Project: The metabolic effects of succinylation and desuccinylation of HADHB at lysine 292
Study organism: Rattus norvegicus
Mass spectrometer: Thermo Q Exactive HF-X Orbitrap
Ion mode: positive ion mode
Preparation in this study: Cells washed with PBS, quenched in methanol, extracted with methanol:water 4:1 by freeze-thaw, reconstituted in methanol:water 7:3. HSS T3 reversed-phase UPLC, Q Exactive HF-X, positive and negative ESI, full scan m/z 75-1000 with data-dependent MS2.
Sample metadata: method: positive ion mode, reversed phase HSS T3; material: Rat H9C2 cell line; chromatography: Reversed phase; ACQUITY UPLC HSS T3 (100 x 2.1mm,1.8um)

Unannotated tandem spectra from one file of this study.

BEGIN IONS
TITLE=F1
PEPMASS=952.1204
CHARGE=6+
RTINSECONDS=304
525.370 100
721.727 35
1082.523 39
END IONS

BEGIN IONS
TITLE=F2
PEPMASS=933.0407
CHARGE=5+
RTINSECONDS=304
324.146 60
342.151 63
355.200 41
358.172 51
373.189 67
426.212 62
444.228 95
543.293 53
608.309 73
608.822 49
707.355 49
731.372 67
745.376 59
749.390 39
755.884 40
756.130 52
756.375 100
858.453 45
END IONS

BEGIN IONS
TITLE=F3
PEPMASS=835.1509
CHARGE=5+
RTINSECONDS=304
301.050 42
324.146 50
342.154 54
358.172 49
366.140 35
373.190 40
426.213 42
444.229 100
471.255 32
528.277 41
608.307 41
646.302 35
707.355 31
745.376 51
756.130 51
756.376 56
858.454 47
1220.560 34
END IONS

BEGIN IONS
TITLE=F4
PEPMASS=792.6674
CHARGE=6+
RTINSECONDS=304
337.188 67
342.154 94
358.172 77
384.144 70
426.213 66
444.220 100
608.307 73
608.822 83
715.338 73
746.382 79
756.376 68
797.386 66
813.407 66
1100.562 77
1181.645 69
1244.622 73
1291.586 80
3695.774 71
END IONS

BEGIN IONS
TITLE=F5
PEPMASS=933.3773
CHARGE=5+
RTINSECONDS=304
324.146 59
342.151 74
358.172 50
373.190 60
426.214 67
444.230 100
543.293 54
608.323 52
608.822 55
646.302 55
731.377 46
745.377 70
755.884 47
756.130 53
756.643 47
780.895 48
781.410 57
858.453 63
END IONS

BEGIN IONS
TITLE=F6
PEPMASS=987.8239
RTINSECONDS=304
755.394 84
955.513 100
END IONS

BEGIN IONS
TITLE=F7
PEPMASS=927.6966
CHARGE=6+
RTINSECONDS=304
387.242 80
985.997 97
1064.140 100
1181.601 97
END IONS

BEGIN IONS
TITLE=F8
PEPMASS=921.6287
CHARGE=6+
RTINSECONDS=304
439.118 100
1121.109 86
END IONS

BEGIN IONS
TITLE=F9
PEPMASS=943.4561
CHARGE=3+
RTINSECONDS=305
195.112 50
197.129 100
199.107 50
213.085 54
226.119 51
235.114 43
241.197 47
278.472 41
301.027 88
305.655 40
426.213 49
1034.050 42
1342.051 47
END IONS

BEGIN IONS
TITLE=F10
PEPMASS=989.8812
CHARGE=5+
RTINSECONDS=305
373.190 77
426.213 83
444.230 91
543.293 52
707.112 59
731.377 62
745.376 55
755.885 59
756.130 100
756.376 62
781.153 80
858.454 56
975.479 58
1148.145 58
1389.674 53
1417.158 51
1440.699 54
1452.631 52
END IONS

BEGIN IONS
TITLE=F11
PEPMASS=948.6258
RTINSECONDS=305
430.841 91
468.021 90
523.359 88
633.804 86
658.320 86
696.633 90
708.609 82
718.388 100
756.398 88
844.109 98
861.187 86
END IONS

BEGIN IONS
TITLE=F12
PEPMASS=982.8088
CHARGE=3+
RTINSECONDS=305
212.104 44
226.119 39
227.104 39
301.050 100
1168.242 40
1237.068 41
2224.073 47
END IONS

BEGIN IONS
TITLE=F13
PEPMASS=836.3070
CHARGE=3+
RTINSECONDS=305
173.128 100
186.087 67
186.124 83
195.088 43
197.129 92
201.125 44
209.141 39
225.097 50
226.119 41
231.125 59
235.118 96
237.132 52
240.135 55
254.150 39
274.124 39
285.134 43
342.154 41
444.230 39
END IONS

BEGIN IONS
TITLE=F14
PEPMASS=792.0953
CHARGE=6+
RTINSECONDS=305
373.190 56
431.206 52
444.230 100
471.255 51
745.376 68
755.885 76
858.454 84
860.455 71
1058.129 74
1205.997 65
1319.075 71
END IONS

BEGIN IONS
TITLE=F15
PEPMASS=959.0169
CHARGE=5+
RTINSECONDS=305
468.032 83
671.161 92
683.710 92
838.451 100
1037.665 90
END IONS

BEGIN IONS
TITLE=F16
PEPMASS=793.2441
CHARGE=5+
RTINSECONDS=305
285.134 78
301.016 92
301.055 100
342.154 67
358.172 61
444.230 93
471.255 59
608.307 99
646.319 55
742.371 64
755.885 61
969.521 73
1091.913 71
1127.097 58
1176.386 64
1220.560 66
1584.753 65
2665.777 57
END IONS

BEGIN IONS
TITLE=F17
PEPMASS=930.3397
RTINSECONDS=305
1071.632 100
5745.454 79
END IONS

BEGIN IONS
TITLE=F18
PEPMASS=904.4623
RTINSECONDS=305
464.498 100
END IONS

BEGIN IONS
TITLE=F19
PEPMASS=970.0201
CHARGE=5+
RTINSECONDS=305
738.865 88
769.084 97
1270.569 100
2721.298 94
END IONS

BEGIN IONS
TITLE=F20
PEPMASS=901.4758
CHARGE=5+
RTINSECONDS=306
315.129 35
437.071 26
737.380 100
850.464 42
851.476 29
866.393 41
866.885 46
963.554 50
964.518 36
996.517 29
998.478 29
1005.492 26
1015.492 32
1032.980 32
1034.585 58
1210.054 27
3871.349 31
END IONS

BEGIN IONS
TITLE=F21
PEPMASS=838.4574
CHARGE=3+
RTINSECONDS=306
173.089 53
186.125 70
225.097 62
235.118 70
301.044 100
432.990 56
439.890 60
1063.544 68
END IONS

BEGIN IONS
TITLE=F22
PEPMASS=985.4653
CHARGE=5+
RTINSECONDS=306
1110.506 91
1121.472 85
1132.192 79
1472.687 100
3643.986 81
4089.897 83
END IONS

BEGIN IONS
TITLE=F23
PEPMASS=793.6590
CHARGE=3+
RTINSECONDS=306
166.062 38
169.061 57
169.134 75
173.128 86
186.087 54
186.122 83
195.088 56
197.128 97
201.122 62
231.099 45
231.125 83
235.118 100
240.135 58
260.144 46
285.134 52
301.011 39
301.055 53
342.154 49
END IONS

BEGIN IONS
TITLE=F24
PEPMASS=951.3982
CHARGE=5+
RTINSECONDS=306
525.370 100
594.704 27
703.373 27
827.432 26
920.157 35
1025.254 28
1382.362 26
1527.756 26
3550.427 29
3804.732 31
END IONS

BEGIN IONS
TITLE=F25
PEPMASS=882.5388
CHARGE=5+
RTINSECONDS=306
324.146 69
342.154 78
358.172 80
372.186 44
373.190 63
396.163 53
426.213 69
444.229 100
543.293 58
556.272 51
608.307 49
745.398 56
756.130 44
756.376 55
858.454 63
859.453 45
1097.551 43
1107.533 44
END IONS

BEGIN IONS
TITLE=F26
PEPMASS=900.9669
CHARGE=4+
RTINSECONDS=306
258.106 33
260.198 32
278.113 32
301.039 100
315.129 48
336.094 29
350.145 28
737.380 28
738.370 37
877.727 34
895.121 36
1345.647 33
3541.813 39
END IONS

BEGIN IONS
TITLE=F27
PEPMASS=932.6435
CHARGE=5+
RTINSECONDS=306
324.146 38
337.188 38
342.154 59
358.172 54
373.186 81
426.213 66
444.229 100
520.249 39
543.293 67
608.307 57
731.377 62
731.610 49
745.376 58
755.890 73
756.130 43
756.397 74
781.411 52
858.454 47
END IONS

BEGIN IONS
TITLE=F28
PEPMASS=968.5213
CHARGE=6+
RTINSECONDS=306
444.220 79
486.496 77
487.905 86
531.262 76
2589.442 85
2890.490 99
3710.288 100
END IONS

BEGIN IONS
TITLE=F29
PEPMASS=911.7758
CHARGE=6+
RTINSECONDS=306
381.035 74
790.398 76
850.890 77
1189.005 87
1499.313 80
1658.113 92
2212.297 100
3672.967 92
END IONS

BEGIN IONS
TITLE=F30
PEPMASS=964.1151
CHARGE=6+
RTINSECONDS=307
435.135 95
908.435 85
958.501 89
1228.703 88
1353.364 85
1509.397 81
1590.389 84
1720.869 82
1765.237 96
2329.826 100
2653.849 91
2847.925 89
3419.920 90
3485.693 84
3660.810 90
4295.576 81
4716.472 100
5610.433 83
END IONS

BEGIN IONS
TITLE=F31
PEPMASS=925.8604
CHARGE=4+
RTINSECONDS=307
261.124 28
301.027 100
316.678 27
530.198 29
545.885 29
689.309 35
721.228 27
1067.726 42
1120.103 30
1179.902 33
END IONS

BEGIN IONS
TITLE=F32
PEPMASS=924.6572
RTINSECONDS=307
559.270 100
END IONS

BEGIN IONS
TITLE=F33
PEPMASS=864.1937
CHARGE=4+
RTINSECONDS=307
240.131 41
245.129 79
274.324 32
301.022 100
353.996 35
439.860 40
473.238 39
855.464 40
1057.575 40
END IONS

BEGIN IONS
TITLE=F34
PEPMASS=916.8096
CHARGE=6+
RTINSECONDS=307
595.655 78
763.007 76
907.936 100
1016.813 88
1051.802 82
1061.017 90
3751.632 93
END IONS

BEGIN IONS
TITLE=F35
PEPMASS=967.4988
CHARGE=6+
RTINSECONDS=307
435.955 75
440.217 100
1152.500 96
END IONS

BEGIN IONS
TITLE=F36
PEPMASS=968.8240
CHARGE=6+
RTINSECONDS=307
863.471 70
1009.061 73
1094.163 100
3033.016 81
4364.084 78
END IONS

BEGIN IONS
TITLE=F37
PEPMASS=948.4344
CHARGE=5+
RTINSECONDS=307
395.073 87
988.494 100
1198.479 97
END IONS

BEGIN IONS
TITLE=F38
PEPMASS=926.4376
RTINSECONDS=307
499.359 100
534.165 76
814.928 93
END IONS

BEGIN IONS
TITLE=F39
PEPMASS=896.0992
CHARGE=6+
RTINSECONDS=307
370.450 89
442.956 76
596.546 89
1929.182 83
3964.268 100
END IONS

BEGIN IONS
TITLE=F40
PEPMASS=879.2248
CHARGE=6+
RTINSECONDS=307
504.514 60
731.632 64
740.896 61
1003.544 100
1113.572 72
1170.389 75
1232.875 79
1309.408 77
1425.499 78
1582.791 69
END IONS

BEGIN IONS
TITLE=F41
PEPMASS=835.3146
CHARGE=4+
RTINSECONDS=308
231.124 78
235.117 100
237.135 69
240.135 87
249.099 42
254.151 68
260.144 44
273.118 38
274.124 57
283.140 38
284.124 50
285.134 49
301.050 44
324.146 48
358.172 46
426.213 50
444.230 63
608.307 42
END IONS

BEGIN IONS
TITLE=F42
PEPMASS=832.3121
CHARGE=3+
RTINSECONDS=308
175.161 32
184.073 100
299.058 46
301.050 98
355.071 50
542.532 46
828.558 41
897.512 42
1205.054 38
END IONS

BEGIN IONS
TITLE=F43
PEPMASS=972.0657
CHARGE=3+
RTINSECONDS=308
227.104 61
301.039 100
626.283 27
1453.047 33
1473.841 35
2351.342 35
2534.733 34
END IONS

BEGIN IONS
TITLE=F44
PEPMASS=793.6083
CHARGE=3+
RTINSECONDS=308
166.060 58
169.061 47
169.099 47
169.134 45
173.128 90
186.087 40
186.124 100
195.088 50
197.128 55
201.125 52
225.097 34
231.125 43
235.118 46
237.135 41
240.135 51
254.150 44
285.134 39
301.022 63
END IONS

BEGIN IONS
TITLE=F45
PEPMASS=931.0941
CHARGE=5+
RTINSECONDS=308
342.154 94
452.847 93
760.591 82
809.684 89
832.437 91
1051.582 91
1347.504 100
END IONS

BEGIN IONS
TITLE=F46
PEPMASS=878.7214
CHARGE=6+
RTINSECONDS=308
801.389 78
1676.383 100
END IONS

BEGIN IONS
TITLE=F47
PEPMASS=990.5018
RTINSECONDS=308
426.213 46
444.230 81
447.301 27
554.278 31
640.329 33
731.122 57
745.398 46
756.130 100
756.376 71
780.661 40
780.895 35
849.426 31
858.454 41
866.885 30
868.449 36
882.435 35
918.482 33
976.461 31
END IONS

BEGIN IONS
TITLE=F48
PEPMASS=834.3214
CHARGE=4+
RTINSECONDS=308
231.125 85
235.117 100
237.135 72
240.135 80
249.099 41
254.151 54
260.144 37
273.123 51
283.140 45
285.134 55
301.022 67
324.146 53
342.154 59
358.172 45
426.213 57
444.230 48
608.323 54
745.398 37
END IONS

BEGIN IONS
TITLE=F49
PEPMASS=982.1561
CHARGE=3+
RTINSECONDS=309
301.011 83
301.050 100
406.124 50
425.044 47
478.251 48
1124.745 46
1913.002 50
END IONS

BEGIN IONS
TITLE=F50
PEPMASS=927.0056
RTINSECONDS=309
927.512 81
2485.328 100
END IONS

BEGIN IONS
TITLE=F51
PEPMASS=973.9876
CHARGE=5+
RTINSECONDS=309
365.247 32
547.353 100
1271.299 40
1689.948 36
2547.384 33
END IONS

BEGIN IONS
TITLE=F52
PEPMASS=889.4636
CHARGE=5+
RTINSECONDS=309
786.879 89
921.507 93
927.482 100
1192.312 96
1438.061 95
1468.027 90
END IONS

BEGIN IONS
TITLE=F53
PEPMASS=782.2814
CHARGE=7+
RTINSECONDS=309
376.619 74
1612.541 88
4171.688 100
END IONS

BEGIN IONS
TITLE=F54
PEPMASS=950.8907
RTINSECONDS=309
525.370 100
590.846 34
END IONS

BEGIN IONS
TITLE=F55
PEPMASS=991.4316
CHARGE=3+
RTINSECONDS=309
207.126 36
209.141 41
218.115 37
225.097 44
226.120 51
231.125 65
235.118 100
237.138 56
240.134 58
249.099 36
254.150 44
274.124 48
301.039 37
324.145 64
342.154 36
373.190 45
426.212 43
444.230 54
END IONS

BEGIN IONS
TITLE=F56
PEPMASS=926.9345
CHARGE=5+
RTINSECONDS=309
400.094 72
479.297 68
499.347 78
672.114 71
760.119 66
1010.542 90
1015.561 97
1035.515 81
1642.281 88
2270.850 87
2564.725 92
2927.203 100
END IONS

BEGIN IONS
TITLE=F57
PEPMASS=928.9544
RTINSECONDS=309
449.339 100
626.266 91
834.478 86
END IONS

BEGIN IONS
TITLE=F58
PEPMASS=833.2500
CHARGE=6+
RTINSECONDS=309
355.071 100
421.064 68
707.456 90
1438.530 94
1888.275 86
END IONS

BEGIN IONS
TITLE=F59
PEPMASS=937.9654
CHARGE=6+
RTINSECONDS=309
450.456 74
533.609 72
1168.886 90
1208.203 76
1237.909 100
1873.911 86
3165.408 92
4900.411 88
END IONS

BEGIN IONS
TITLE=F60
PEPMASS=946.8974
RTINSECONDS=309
754.770 85
784.586 100
END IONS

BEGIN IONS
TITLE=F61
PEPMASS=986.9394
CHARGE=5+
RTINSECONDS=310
480.233 70
557.259 77
1053.048 87
1217.635 100
1288.056 77
1383.688 92
1480.667 85
1604.853 89
1909.325 89
2978.707 89
END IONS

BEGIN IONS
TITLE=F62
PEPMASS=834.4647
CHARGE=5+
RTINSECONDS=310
301.011 48
301.050 85
324.146 49
342.154 52
358.172 62
373.198 64
426.213 65
444.230 100
608.323 73
608.822 50
707.355 60
745.376 70
755.885 64
858.454 55
1040.505 40
1107.533 39
1184.572 40
1220.514 41
END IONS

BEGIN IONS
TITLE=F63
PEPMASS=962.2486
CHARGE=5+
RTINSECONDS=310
1198.257 97
1238.564 84
1249.634 83
4772.958 100
END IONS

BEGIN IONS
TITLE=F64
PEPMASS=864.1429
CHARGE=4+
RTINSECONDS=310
245.129 98
279.167 28
280.332 30
301.022 100
301.061 51
763.097 33
1067.539 35
END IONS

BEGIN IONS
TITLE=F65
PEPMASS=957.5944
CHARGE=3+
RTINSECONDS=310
197.129 28
199.107 52
201.122 28
213.089 39
225.097 48
226.119 69
242.153 31
301.033 100
411.904 32
626.620 30
1383.853 35
2243.567 37
END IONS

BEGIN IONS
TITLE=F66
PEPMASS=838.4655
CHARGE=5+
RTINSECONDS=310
301.022 100
301.050 100
966.999 93
END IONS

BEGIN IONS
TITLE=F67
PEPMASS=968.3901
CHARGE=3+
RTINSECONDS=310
201.125 37
203.491 34
213.089 39
226.119 35
240.135 39
301.050 100
695.332 29
1121.311 34
END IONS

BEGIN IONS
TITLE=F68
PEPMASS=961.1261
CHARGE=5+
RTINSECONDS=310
580.861 81
887.551 78
888.972 76
1360.662 97
4558.847 100
END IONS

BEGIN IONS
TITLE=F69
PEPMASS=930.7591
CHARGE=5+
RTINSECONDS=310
785.412 85
1245.801 87
1257.543 100
END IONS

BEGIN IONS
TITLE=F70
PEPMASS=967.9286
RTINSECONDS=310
1049.864 81
1104.571 91
1590.866 87
1626.112 91
2668.142 100
END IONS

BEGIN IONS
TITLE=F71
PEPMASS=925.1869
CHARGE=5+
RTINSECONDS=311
499.347 100
1432.167 75
1793.274 78
2307.533 71
3606.728 75
END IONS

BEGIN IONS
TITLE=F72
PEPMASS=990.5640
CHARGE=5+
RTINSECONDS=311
358.172 57
444.230 83
543.293 69
608.307 51
731.377 48
731.632 46
755.885 71
756.130 100
781.153 56
809.412 42
813.407 45
852.384 43
942.489 42
963.490 48
1037.521 44
1067.539 49
1113.253 46
1324.699 57
END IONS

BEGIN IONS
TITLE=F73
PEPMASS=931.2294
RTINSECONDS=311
562.479 84
610.276 98
906.821 100
END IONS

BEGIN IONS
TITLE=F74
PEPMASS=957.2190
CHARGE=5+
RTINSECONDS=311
356.144 77
390.163 67
556.625 77
1337.786 100
3735.404 78
4055.301 90
END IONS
